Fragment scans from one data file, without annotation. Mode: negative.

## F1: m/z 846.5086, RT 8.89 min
strong (>30%): 329.2477 748.5309
medium (5-30%): 60.0502 79.9387 88.9839 94.9987 96.9701 104.0089 614.6591

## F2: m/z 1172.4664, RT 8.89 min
strong (>30%): 198.9176 216.9286
medium (5-30%): 96.9695 194.9476 314.9061 361.8736
weak (<5%): 101.8658 351.4172

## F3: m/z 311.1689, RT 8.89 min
strong (>30%): 311.1693
weak (<5%): 183.0125 197.0769 234.1891

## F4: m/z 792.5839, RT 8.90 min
strong (>30%): 255.2337 269.2490
medium (5-30%): 281.2480 305.2493 331.2657 732.5568
weak (<5%): 73.0893

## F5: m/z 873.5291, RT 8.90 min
strong (>30%): 281.2482 775.5540
medium (5-30%): 61.0445 112.9861 139.0524 241.0124 486.7460 493.2906 548.8877 774.1614

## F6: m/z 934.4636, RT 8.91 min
strong (>30%): 255.2334 281.2485 716.5236
medium (5-30%): 78.9587 96.9695 198.9186 283.2656 836.4855
weak (<5%): 85.1122 136.1176 148.8459 149.0921 152.9954 175.1605 196.7866 302.8599 307.2628 425.4011 648.4598 727.5330

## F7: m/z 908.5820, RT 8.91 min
strong (>30%): 96.9696
medium (5-30%): 78.9587
weak (<5%): 74.0500 193.2082 211.1559 898.0102

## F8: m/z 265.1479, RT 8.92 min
strong (>30%): 265.1481
medium (5-30%): 96.9602
weak (<5%): 88.8780 124.9253

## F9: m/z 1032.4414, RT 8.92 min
strong (>30%): 96.9696 198.9180 216.9286 281.2484 716.5231 836.4844
medium (5-30%): 78.9588 231.1467 255.2322 283.2630 542.6692 652.2836 814.5775

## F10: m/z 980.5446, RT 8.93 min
strong (>30%): 96.9696
medium (5-30%): 78.9588 176.9362 194.9464

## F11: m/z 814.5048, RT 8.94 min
strong (>30%): 255.2331 281.2488 283.2644
medium (5-30%): 78.9587 152.9959 307.2646 419.2574 437.2679 716.5261 727.5311
weak (<5%): 96.9697 140.0118 196.0379 253.2175 282.2521 443.2573 452.2783 717.5282

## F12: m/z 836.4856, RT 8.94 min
strong (>30%): 255.2333 281.2488
medium (5-30%): 96.9698 716.5304
weak (<5%): 78.9585 100.9317 117.9227 197.9374 283.2650 331.1833 786.6284

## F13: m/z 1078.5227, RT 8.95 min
strong (>30%): 78.9588 96.9696
medium (5-30%): 176.9363 194.9467 882.5632
weak (<5%): 121.8550 784.8147 802.8445 937.9376 958.3772

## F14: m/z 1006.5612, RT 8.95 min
strong (>30%): 78.9588 96.9697
medium (5-30%): 98.9712 103.1164 176.9364 182.7877 218.1306 249.0560 257.3245
weak (<5%): 80.9262 245.0072

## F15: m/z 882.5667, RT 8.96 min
strong (>30%): 96.9696
medium (5-30%): 78.9588
weak (<5%): 281.2495

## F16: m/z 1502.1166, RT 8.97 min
strong (>30%): 255.2332 281.2489 716.5241
medium (5-30%): 325.4771 730.2051 969.8182 1329.6357
weak (<5%): 147.7872 150.6118 195.5016 231.1280 247.4116 248.0745 253.2155 263.5784 433.7272

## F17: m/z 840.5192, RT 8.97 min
strong (>30%): 281.2488
medium (5-30%): 742.5419
weak (<5%): 78.9587 96.9697 152.9960 282.2521 309.2805 335.2958 337.3117 478.2941 753.5485

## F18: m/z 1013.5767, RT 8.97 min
strong (>30%): 283.2647 333.2809 915.5984
medium (5-30%): 78.9587 143.1522 241.0106 342.3247 398.3800 419.2554 424.4978 510.8282

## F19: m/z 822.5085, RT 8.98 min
strong (>30%): 305.2491
medium (5-30%): 134.0143 253.0578 279.2331 281.2472 724.5320 783.9404
weak (<5%): 120.0849

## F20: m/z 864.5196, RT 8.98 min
strong (>30%): 283.2644 303.2332 766.5421
medium (5-30%): 259.2433 305.2484 480.3091
weak (<5%): 78.9588 96.9695 140.0121 196.0377 281.2486 304.2370 767.5450

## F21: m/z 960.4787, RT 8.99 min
strong (>30%): 281.2490 742.5449
medium (5-30%): 78.9586 96.9696 198.9181 478.2944 862.5148
weak (<5%): 72.9219 134.0524 216.9295 734.7197 743.5443

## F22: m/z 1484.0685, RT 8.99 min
strong (>30%): 255.2326 281.2477 283.2622 303.2334 716.5206 766.5441
medium (5-30%): 135.1440 253.2191 570.8865 888.5593

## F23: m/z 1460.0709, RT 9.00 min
strong (>30%): 281.2492
medium (5-30%): 253.2166 255.2332 716.5338 742.5427
weak (<5%): 115.9114 203.1506 341.1187 523.5819 540.4448 787.7263

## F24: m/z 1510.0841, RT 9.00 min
strong (>30%): 281.2487 303.2333 766.5408
medium (5-30%): 283.2640 742.5435
weak (<5%): 147.6059 259.2437 305.2516 458.0757 480.3103 1003.9344

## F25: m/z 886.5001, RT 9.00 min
strong (>30%): 283.2646 303.2331 766.5463
medium (5-30%): 78.9587 96.9697 101.1145 158.9730 162.1494 538.6835 540.7566 681.2845 684.8544 737.0109 803.3167 859.0643

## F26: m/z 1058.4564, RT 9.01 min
strong (>30%): 216.9286 281.2488 742.5457 862.5055
medium (5-30%): 75.9210 78.9586 96.9700 175.0207 198.9180 497.9573 620.7610 784.3170 986.8305

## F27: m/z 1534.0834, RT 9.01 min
strong (>30%): 283.2641 303.2323 766.5392
medium (5-30%): 107.8824 281.2487 286.6696 418.5217 538.9301 619.4396 763.4608 1178.0675

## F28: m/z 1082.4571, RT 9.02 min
strong (>30%): 198.9187 216.9285 303.2330 766.5399 886.5015
medium (5-30%): 84.9715 95.9509 96.9692 117.0100 148.0756 212.1452 252.8250 283.2642 314.1444

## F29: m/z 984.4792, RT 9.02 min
strong (>30%): 283.2645 303.2331 766.5428
medium (5-30%): 75.0417 96.9695 144.1125 158.0346 198.9177 336.9983 886.5015
weak (<5%): 78.9587 84.0563 106.8466

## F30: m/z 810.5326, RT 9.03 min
strong (>30%): 281.2486
medium (5-30%): 742.5376
weak (<5%): 83.9596 205.1012 267.2335 282.2527 478.2982 728.1523

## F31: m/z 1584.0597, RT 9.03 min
strong (>30%): 281.2488 742.5369
medium (5-30%): 757.7132
weak (<5%): 116.3115 144.7268 146.5992 258.8926 293.0970 478.2959 485.9412 672.3499 833.8146 1058.8396 1149.9253 1160.9686

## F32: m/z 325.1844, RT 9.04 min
strong (>30%): 325.1846
weak (<5%): 93.3975 154.0101 183.0123

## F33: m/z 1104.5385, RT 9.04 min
strong (>30%): 78.9588 96.9694
medium (5-30%): 176.9361 194.9463 198.9182 283.2653 540.3708 583.4214 593.6271 913.6576

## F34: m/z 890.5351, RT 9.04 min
strong (>30%): 283.2649 303.2331 305.2494 307.2650 309.2802 329.2490 792.5584
medium (5-30%): 78.9588 96.9694 140.0122 241.0123 284.2671 308.2675
weak (<5%): 87.9704 94.0703 147.1672 152.9959 196.0372 223.9421 233.0671 604.8697 812.9138

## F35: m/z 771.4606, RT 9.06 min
strong (>30%): 152.9959 255.2332 281.2486 391.2263 673.4858
medium (5-30%): 78.9589 96.9603 96.9696 409.2369 417.2415
weak (<5%): 118.9844 123.8865 150.1127 232.7899 758.7561

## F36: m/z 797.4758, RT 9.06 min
strong (>30%): 152.9962 281.2485 417.2411 699.4995
medium (5-30%): 78.9588 307.2644 435.2532
weak (<5%): 91.1096 92.0734 147.0366 196.2063 212.9829 275.0208 300.9590 471.8258

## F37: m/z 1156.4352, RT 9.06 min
strong (>30%): 216.9279 281.2485 862.5028
medium (5-30%): 96.9695 176.0054 198.9183 314.9055 616.2794 742.5349 925.8011 965.9722

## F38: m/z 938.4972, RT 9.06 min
strong (>30%): 281.2490 742.5401
medium (5-30%): 78.9590 96.9696
weak (<5%): 73.0569 75.9764 94.9785 173.7931 194.2036 232.1551 486.6901 718.7007

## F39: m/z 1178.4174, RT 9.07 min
strong (>30%): 281.2480 300.8655 318.8777 742.5434 964.4515
medium (5-30%): 94.9098 96.9697 168.0093 198.9181 216.9284 311.0788 336.8864 765.3068 845.2563

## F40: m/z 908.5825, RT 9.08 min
strong (>30%): 78.9589 96.9697
weak (<5%): 164.8746 362.4114 424.7809 430.6651 832.5800

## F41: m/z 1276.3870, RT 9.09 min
strong (>30%): 281.2487 300.8644 318.8764 336.8882 742.5387
medium (5-30%): 171.1137 300.2214 481.3513 1257.3252

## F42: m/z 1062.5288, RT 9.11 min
strong (>30%): 96.9696
medium (5-30%): 78.9586 176.9360 194.9468 369.2086 473.6995 866.5673
weak (<5%): 83.0448 217.0705 291.8878 440.2557

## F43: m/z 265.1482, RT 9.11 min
strong (>30%): 265.1482
medium (5-30%): 96.9601
weak (<5%): 143.9489

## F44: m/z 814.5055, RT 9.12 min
strong (>30%): 253.2175 283.2645 305.2489
medium (5-30%): 78.9587 96.9696 152.9958 255.2332 281.2487 307.2656 311.2962 466.3315 716.5255 727.5328 754.5793
weak (<5%): 140.0116 196.0383 254.2213 279.2329 309.2801 419.2550 447.2933 448.3188 480.3084 717.5267

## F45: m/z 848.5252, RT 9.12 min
strong (>30%): 331.2648 750.5472
medium (5-30%): 305.2492 436.2827
weak (<5%): 61.9879 154.9442 168.0439 255.8268 359.1874 446.0114 521.1331

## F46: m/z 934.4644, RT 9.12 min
strong (>30%): 96.9697 253.2174 716.5222
medium (5-30%): 78.9589 198.9188 216.9293 281.2494 283.2645 315.9486 338.8129 684.4505 708.0395 776.7162 836.4876
weak (<5%): 88.0222

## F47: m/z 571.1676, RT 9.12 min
strong (>30%): 473.1899
weak (<5%): 161.7996 474.1911

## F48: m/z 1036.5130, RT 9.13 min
strong (>30%): 78.9589 96.9696 194.9467
medium (5-30%): 176.9364 281.2485 742.5471 840.5538
weak (<5%): 160.1471 214.9848

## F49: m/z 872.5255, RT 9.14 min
strong (>30%): 283.2441 327.2331 464.3155 774.5454
medium (5-30%): 78.9586 96.9695 196.0381 320.7000 446.3002 745.1203 785.4202

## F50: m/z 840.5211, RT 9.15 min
strong (>30%): 78.9588 152.9959 281.2488 283.2645 307.2648 419.2571 753.5472
medium (5-30%): 96.9696 253.2175 255.2332 279.2332 305.2492 333.2802 337.3119 437.2678 742.5417 780.5950
weak (<5%): 140.0118 196.0383 282.2519 284.2683 309.2803 311.2946 469.2730 473.3030 492.3442 743.5463 754.5510

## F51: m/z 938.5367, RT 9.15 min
strong (>30%): 78.9587 96.9696 283.2650
medium (5-30%): 152.9960 176.9358 194.9468 281.2488 333.2856 419.2574 742.5425 753.5447
weak (<5%): 274.9032 437.2675 456.6835

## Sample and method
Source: Homo sapiens
Mass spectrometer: Thermo Q Exactive Orbitrap
Study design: Lipidomics of LNCaP AI prostate cancer cells, with THEM6 knockout clones studied against control cells. Runs are labelled T0, T1 and T7 across three independent experiments, and in positive and negative polarity.
Method: negative polarity, reversed-phase C18
Material: LNCaP AI cells
Strain: LNCaP AI
Extract: butanol-methanol (1:1)
Run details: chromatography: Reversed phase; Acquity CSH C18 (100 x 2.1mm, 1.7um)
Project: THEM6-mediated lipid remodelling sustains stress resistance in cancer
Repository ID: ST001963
